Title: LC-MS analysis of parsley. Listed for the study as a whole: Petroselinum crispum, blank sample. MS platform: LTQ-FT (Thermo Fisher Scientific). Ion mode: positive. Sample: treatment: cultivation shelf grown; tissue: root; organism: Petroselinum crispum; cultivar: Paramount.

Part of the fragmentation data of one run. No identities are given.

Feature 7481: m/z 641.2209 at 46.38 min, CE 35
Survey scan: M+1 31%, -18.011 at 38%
vs (>70%): 575.7859
s (30-70%): 313.1471 538.3615 566.9800 576.6478 623.4556
m (10-30%): 411.0373 455.2403 502.7902 508.3455 524.3657 529.6594 538.9819 567.9488 595.1008 602.9949 605.4213 609.6436 622.4448 631.3739
w (<10%): 311.1760 329.2792 357.3036 375.3011 424.7081 493.3153 558.2729 596.4927

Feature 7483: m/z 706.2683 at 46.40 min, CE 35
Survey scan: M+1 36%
vs (>70%): 498.6799 500.0827 559.7162 631.1387 672.4799 680.2195 689.3254
s (30-70%): 281.2889 364.0878 385.0062 414.3315 428.2067 437.5104 471.2526 495.3723 523.3954 529.4185 555.4827 575.1817 576.4968 605.0143 624.2787 635.8770 642.4616 651.3569 670.1471 671.5966 678.8744

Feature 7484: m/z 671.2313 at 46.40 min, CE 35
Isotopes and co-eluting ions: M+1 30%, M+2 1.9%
vs (>70%): 629.3190
s (30-70%): 655.5966
m (10-30%): 234.9708 379.0330 414.1201 440.3329 457.2104 515.4344 522.0941 534.9174 590.4952 611.3355 654.1861
w (<10%): 324.1479 347.0452 409.5015 412.1808 463.2865 481.3773 496.3872 511.0410 587.5468 592.1199 606.8112 618.2209 635.2715 642.4944 659.2463

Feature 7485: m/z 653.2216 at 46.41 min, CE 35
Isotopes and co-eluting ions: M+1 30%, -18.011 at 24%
vs (>70%): 313.1533 635.3372
s (30-70%): 271.1141 272.1882 315.1975 323.2786 325.2481 341.2968 520.2654 617.3243
m (10-30%): 291.2686 295.1001 353.1880 383.1915 449.3654 467.2866 519.1105 616.6491 634.5576
w (<10%): 253.0757 431.3335 477.2357 485.3466 511.3652 521.2745 550.4254 599.2089 639.2983

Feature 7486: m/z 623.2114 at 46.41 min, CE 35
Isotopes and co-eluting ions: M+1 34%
vs (>70%): 605.4672
s (30-70%): 309.2420 419.3458 437.3607 604.8274
m (10-30%): 275.3229 279.1595 295.0972 297.2228 311.3020 321.2519 323.3562 335.1245 347.1436 377.2176 401.2921 455.3000 461.2055 587.4568 603.6761
w (<10%): 277.0476 291.2255 302.2673 313.1031 365.1672 391.2225 493.4462 599.8566

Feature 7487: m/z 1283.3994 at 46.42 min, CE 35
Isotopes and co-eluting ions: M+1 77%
vs (>70%): 1034.8936 1052.6055
s (30-70%): 712.4738 719.5968 1120.6780

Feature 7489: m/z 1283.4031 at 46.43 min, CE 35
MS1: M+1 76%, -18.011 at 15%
vs (>70%): 491.1959 1195.4620
s (30-70%): 654.2857

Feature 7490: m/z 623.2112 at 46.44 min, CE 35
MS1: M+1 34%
vs (>70%): 605.1139
s (30-70%): 295.1462 309.2513 401.3349 419.3413 437.2598 455.2059 587.4355
m (10-30%): 253.1413 277.0479 297.1375 311.2250 313.1088 321.2087 323.0624 335.1096 341.0779 347.1086 351.0544 353.2496 359.0052 377.1517 443.1873 459.4511 460.4382 579.3895
w (<10%): 461.1696 493.4396

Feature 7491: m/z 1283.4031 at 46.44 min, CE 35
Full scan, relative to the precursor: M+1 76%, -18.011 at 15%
vs (>70%): 1239.8528
s (30-70%): 1121.7944
m (10-30%): 990.2842 1035.6460 1122.6831 1169.1975

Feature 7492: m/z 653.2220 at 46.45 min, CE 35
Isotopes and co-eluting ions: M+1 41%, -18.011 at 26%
vs (>70%): 313.0244 617.2960 635.2148
s (30-70%): 323.1480 325.2948 341.2260 383.1647
m (10-30%): 291.1749 295.0258 315.2076 353.2338 449.2563 467.1361 618.3119 636.3777
w (<10%): 253.1969 271.1301 314.1680 321.2883 361.2736 365.1976 431.3268 450.3939 468.2920 485.2807 521.1442 599.2651 623.2839

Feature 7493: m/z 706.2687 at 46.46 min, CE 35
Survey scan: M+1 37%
vs (>70%): 535.1643 609.8087 689.7267
s (30-70%): 349.2826 363.3793 432.1351 517.1758 552.3987 554.5110 583.1884 643.7447 675.8068 683.2319
m (10-30%): 235.0953 360.2855 387.2451 401.2505 426.2214 458.0610 470.1179 531.9925 589.3882 603.3378 635.2717 648.3725 654.3204 664.8514 687.4521

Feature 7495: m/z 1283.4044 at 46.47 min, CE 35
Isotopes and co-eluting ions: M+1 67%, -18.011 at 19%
vs (>70%): 1119.4548
s (30-70%): 897.9141 1015.5112
m (10-30%): 918.4441

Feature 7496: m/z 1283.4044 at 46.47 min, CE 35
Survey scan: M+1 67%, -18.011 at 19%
vs (>70%): 1242.4377
s (30-70%): 395.1730 1074.2083
m (10-30%): 1007.8799 1060.6307 1122.3145 1256.8254 1265.3379

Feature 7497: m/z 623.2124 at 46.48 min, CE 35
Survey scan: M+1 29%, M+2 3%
vs (>70%): 605.3467
s (30-70%): 309.2411 313.0768 321.3870 323.1546 401.3783 419.3264 437.2540
m (10-30%): 203.1129 229.1404 245.0065 253.1148 276.7489 295.2143 311.1962 319.2466 325.2778 335.2218 377.1494 389.2137 409.4449 455.3823 461.0192 558.5613 587.3642 604.2707 609.2558 611.5109

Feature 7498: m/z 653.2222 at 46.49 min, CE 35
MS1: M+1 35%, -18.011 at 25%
vs (>70%): 313.0456 617.2012 635.2195
s (30-70%): 323.1579 325.1804 341.2491 636.3166
m (10-30%): 291.1740 295.1461 353.2585 383.2003 449.2332 467.2487 485.3502 599.2286 618.3511 623.0450
w (<10%): 253.1929 271.1301 314.0986 315.2402 361.2283 365.2021 419.3201 431.2480 450.2446 521.1801 639.0753

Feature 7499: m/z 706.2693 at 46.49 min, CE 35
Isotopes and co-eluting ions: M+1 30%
vs (>70%): 535.0815 609.9193
s (30-70%): 369.3088 552.4523 579.2375 583.0681 608.4844 674.9234
m (10-30%): 291.0807 295.3116 323.1986 330.0959 355.2958 414.2653 416.4982 436.4922 462.2571 499.2889 509.9650 517.2156 532.8714 551.6283 565.4629 577.2541 583.7821 633.5207 637.2385 684.2382

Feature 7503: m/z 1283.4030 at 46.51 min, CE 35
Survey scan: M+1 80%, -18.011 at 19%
vs (>70%): 652.4329
s (30-70%): 1208.3960
m (10-30%): 1121.9407 1265.0732 1267.1597

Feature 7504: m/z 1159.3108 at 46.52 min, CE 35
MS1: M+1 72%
vs (>70%): 808.1482
s (30-70%): 661.4199 1114.2383
m (10-30%): 515.5653 562.3021 862.4181 1115.5984 1140.6411

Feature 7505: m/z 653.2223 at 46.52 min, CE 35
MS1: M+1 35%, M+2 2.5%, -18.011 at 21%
vs (>70%): 313.0405 617.2248 635.2618
s (30-70%): 323.1404 325.1801 341.0991
m (10-30%): 291.2986 295.1129 353.1341 383.2173 449.2528 467.3182 618.2309 636.3090
w (<10%): 253.1087 271.0159 276.9433 311.1671 314.1077 343.2040 361.3058 365.2435 431.1815 485.0690 491.0054 599.1975 605.1785 623.1827

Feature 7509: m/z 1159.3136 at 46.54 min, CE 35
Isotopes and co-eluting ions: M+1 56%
vs (>70%): 471.4539 996.3752
s (30-70%): 958.5530 975.3158 1029.5702 1031.0894 1115.8013 1141.8032
m (10-30%): 528.4199 1080.5947

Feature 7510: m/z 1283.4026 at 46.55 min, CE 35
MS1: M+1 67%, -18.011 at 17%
vs (>70%): 1163.8843 1211.1958 1266.1603
s (30-70%): 1122.5344 1123.1614

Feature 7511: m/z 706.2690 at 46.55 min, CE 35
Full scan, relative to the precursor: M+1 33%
vs (>70%): 535.3136 609.8669
s (30-70%): 453.8302 459.0980 462.2543 514.1052 517.2397 524.4274 528.4706 547.2711 565.2279 643.3046 684.6287 689.4335
m (10-30%): 355.4084 369.0939 385.0355 401.4047 412.9328 416.2350 545.3440 559.3990 561.3881 582.1950 618.2578 625.5614 634.6888 677.3148

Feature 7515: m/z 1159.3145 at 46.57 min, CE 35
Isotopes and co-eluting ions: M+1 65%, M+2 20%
vs (>70%): 539.0831 1091.0120 1115.5410
s (30-70%): 700.8948 1113.9899 1134.2279
m (10-30%): 845.4658 928.7035 1141.5360

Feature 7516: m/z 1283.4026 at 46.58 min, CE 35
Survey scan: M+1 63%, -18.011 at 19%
vs (>70%): 637.3954 1237.2942 1241.4668
s (30-70%): 421.4814 727.4018 909.6300 1131.2043 1134.6506 1225.7177

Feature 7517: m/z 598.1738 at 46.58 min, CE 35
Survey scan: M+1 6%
vs (>70%): 301.1397 302.1663 303.1490
s (30-70%): 304.1656 465.1360
m (10-30%): 463.1348 464.1008 466.1279
w (<10%): 288.1319 434.2263 435.2982 436.2816 451.4028 469.3378 579.3463 580.3309

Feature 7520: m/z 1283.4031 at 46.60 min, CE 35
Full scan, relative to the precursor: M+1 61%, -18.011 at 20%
vs (>70%): 842.4760 1256.1093 1267.1565
s (30-70%): 1119.6958
m (10-30%): 904.1561 905.2585 1234.0657 1241.7350

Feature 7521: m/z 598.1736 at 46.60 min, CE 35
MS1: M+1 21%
vs (>70%): 301.1748 302.1767 303.1203 465.1179
m (10-30%): 304.2381 463.0989 464.0981 466.1442
w (<10%): 287.0570 433.2391 434.2312 435.2720 436.2637 451.2725 469.3044 579.1735 580.3843

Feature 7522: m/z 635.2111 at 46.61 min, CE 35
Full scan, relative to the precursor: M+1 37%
vs (>70%): 323.1891
m (10-30%): 291.2168
w (<10%): 231.1114 259.1891 263.2149 295.2507 308.2831 321.2109 449.4468 473.3806 487.4544 488.4914 502.0119 505.3670 589.5835 591.5019 598.5732 616.4042 617.4660 619.7342 625.8069

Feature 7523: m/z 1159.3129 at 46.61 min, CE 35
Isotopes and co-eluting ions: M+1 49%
vs (>70%): 709.3555 867.8552 1053.1907
s (30-70%): 583.1934 757.1623 815.4249 856.5642 1033.9634 1128.4583
m (10-30%): 688.2822 741.7504 912.5271 1142.5756

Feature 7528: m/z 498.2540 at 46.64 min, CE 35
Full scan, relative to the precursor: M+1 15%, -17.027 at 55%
vs (>70%): 320.9496 339.0128
s (30-70%): 480.4184 481.2372
m (10-30%): 162.9280 320.3096
w (<10%): 145.0441 149.0488 159.0866 177.0096 201.1338 284.7633 293.1648 302.8599 304.9467 325.2513 338.2111 363.9762 424.5121 433.4292 452.3477 454.4132 462.3586 463.0194 488.7858

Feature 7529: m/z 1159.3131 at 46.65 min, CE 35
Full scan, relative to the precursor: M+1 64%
vs (>70%): 531.5712 557.4989 743.1276
s (30-70%): 578.8766 659.1926 706.6030 905.3333 955.7452 1116.0305 1131.9358 1139.7854
m (10-30%): 883.6455 1030.4709 1040.3030

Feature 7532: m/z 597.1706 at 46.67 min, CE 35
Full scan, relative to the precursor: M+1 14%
vs (>70%): 301.1277 302.1458
s (30-70%): 303.1320 464.0927 465.2079
m (10-30%): 463.1179
w (<10%): 286.0113 434.1246 435.2012

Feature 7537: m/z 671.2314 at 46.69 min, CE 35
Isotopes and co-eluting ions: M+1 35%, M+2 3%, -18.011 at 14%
vs (>70%): 652.7939 653.6742
m (10-30%): 276.2504 321.1806 361.2256 388.3027 407.1575 423.4656 465.3062 496.9412 505.8834 507.7164 521.2609 529.6524 537.1608 550.4334 555.0252 579.1683 622.5013 624.0395 627.4104 659.5257
w (<10%): 267.2594 305.1217 336.1625 489.3981 587.0081 598.5999

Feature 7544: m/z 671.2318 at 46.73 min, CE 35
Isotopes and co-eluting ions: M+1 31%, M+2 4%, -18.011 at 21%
vs (>70%): 653.4393
m (10-30%): 281.1909 312.0267 313.2603 370.1863 407.3398 428.1560 451.1420 501.1909 507.4227 514.2254 524.4709 539.3132 584.4926 592.3439 634.4087 635.4359 640.7792
w (<10%): 241.0639 364.4474 371.1067 513.5339 517.4216 541.2931 585.2541 599.7095 626.3651 654.5556

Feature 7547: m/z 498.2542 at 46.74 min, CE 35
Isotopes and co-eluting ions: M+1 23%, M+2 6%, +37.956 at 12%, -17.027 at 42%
vs (>70%): 338.9741
s (30-70%): 320.8913 481.1004
m (10-30%): 480.2944
w (<10%): 144.9630 159.0094 162.9079 265.1738 284.9105 303.1708 304.7502 320.1119 323.3063 325.1945 337.7979 356.2758 424.5021 433.3986 436.1991 452.3397 454.3861 462.3638 463.2021 488.9676

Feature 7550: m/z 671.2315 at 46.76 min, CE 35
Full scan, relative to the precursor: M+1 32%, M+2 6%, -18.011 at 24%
vs (>70%): 653.0163
s (30-70%): 265.1339 331.7848 448.3693 467.3704 477.1617 483.4009 495.3187 509.0253 512.6105 542.6362 564.6494 571.7904 575.7060 587.0114 634.5263
m (10-30%): 267.3143 337.3626 383.1223 409.2468 471.1572 492.5859 509.7385 511.3469 547.2583 624.3619 626.3304 653.7111

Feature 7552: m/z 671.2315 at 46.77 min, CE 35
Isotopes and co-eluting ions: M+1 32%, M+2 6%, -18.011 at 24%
vs (>70%): 654.4991
s (30-70%): 451.2828 510.2701 653.4926
m (10-30%): 360.1597 381.1339 387.0422 457.2859 515.5651 521.1190 524.5292 554.4308 568.2549 595.5484 600.7234 607.9009 614.4008 618.1895 624.3246 627.4412 638.6182 655.5314 662.9255
w (<10%): 397.3413 407.2184 442.3723 637.9235 651.3338

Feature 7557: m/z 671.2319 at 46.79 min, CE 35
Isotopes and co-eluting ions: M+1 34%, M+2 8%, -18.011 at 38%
vs (>70%): 654.4788
s (30-70%): 451.3837 496.3007 568.4012 653.6320
m (10-30%): 317.8374 349.2041 405.7758 455.2801 469.4128 495.4429 545.7766 554.3143 627.6951 628.9298 650.2513
w (<10%): 320.0363 344.0511 399.1279 550.2609 585.4632 597.5407 613.4552 623.2911 636.1938 640.3046

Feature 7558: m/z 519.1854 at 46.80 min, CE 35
vs (>70%): 389.1854
s (30-70%): 271.1286 371.1936 372.2375 390.2218 501.3011
m (10-30%): 354.1852 443.2373
w (<10%): 163.0265 193.1433 321.3311 335.1248 347.2878 353.2715 355.3187 365.2819 373.2597 377.2047 395.2151 449.2153 473.2383 475.2778 476.3629 480.8237 489.3288 500.4263

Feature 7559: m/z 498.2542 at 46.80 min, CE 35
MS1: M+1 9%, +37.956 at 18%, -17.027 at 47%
vs (>70%): 481.3473
s (30-70%): 320.7235 338.8709 480.5002
m (10-30%): 162.9135 325.1450 353.0005 433.2989 451.8862 462.4377 489.3546
w (<10%): 277.1393 287.0376 291.1527 293.1549 297.1915 303.2582 356.0588 364.1506 412.1070 424.9760 428.3601 431.8605 437.3516 439.4575 450.4028 454.0743 461.7397

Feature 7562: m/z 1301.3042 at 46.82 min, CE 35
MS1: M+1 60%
vs (>70%): 1226.1862 1287.5972
m (10-30%): 945.4192

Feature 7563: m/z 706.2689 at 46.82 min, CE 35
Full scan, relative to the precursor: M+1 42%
vs (>70%): 435.0781 525.1011 574.4332 644.3561
s (30-70%): 271.1079 350.1191 362.0616 436.1954 553.4117 619.8150 662.1684
m (10-30%): 302.0931 318.3158 321.0974 348.9645 360.9988 417.4277 440.0494 487.0535 487.9344 507.5820 515.5156 544.2852 558.8541 592.3173 603.4657 687.5997
w (<10%): 471.1748

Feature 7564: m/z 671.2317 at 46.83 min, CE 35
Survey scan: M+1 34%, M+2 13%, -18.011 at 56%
vs (>70%): 653.4984
s (30-70%): 495.2230
m (10-30%): 279.2791 325.2894 473.6918 495.8442 512.2870 531.6890 558.3560 613.5945 615.5023 628.6623 654.3925 655.1221
w (<10%): 234.2911 322.1694 369.1096 378.8057 442.2979 452.3165 487.5736 498.7325 510.3177 551.5888 583.2048 584.2860 642.6450

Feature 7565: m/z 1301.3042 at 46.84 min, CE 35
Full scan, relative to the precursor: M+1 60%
vs (>70%): 1258.6405
s (30-70%): 1283.3767
m (10-30%): 1006.0013

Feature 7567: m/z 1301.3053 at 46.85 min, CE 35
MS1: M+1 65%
vs (>70%): 617.3629 933.6512

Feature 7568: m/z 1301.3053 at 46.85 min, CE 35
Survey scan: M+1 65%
vs (>70%): 782.1372 970.3497
s (30-70%): 541.3652 1134.6055 1280.6862

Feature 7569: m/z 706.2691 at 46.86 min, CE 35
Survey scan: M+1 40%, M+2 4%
vs (>70%): 362.2371 687.9201
s (30-70%): 343.2258 408.4956 436.1481 488.3141 515.7419 530.1522 543.3377 608.7502 615.1302 620.2536 644.7033 645.3498 657.1984 661.2032
m (10-30%): 278.1299 338.0077 349.7123 372.0479 392.3806 411.8537 416.0322 426.1243 434.9141 562.6299 565.8787 688.7986

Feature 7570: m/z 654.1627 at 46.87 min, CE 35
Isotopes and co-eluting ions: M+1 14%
vs (>70%): 271.1241 272.1538
s (30-70%): 273.1002 435.1406
m (10-30%): 433.1143 434.1731
w (<10%): 274.1691 436.1996 490.2296 491.2308

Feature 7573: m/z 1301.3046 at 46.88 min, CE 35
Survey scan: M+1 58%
vs (>70%): 990.0729
s (30-70%): 680.9614 1038.6499

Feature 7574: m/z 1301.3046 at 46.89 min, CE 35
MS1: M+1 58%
vs (>70%): 613.3589 1113.4178 1215.6753
s (30-70%): 591.2584 1043.0925 1117.7444
m (10-30%): 413.4602 606.2176 643.0089

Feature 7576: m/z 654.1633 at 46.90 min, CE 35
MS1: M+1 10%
vs (>70%): 271.0783 272.0983
s (30-70%): 273.0813 435.1348
m (10-30%): 433.1362 434.1772
w (<10%): 274.1901 436.1988 491.2917
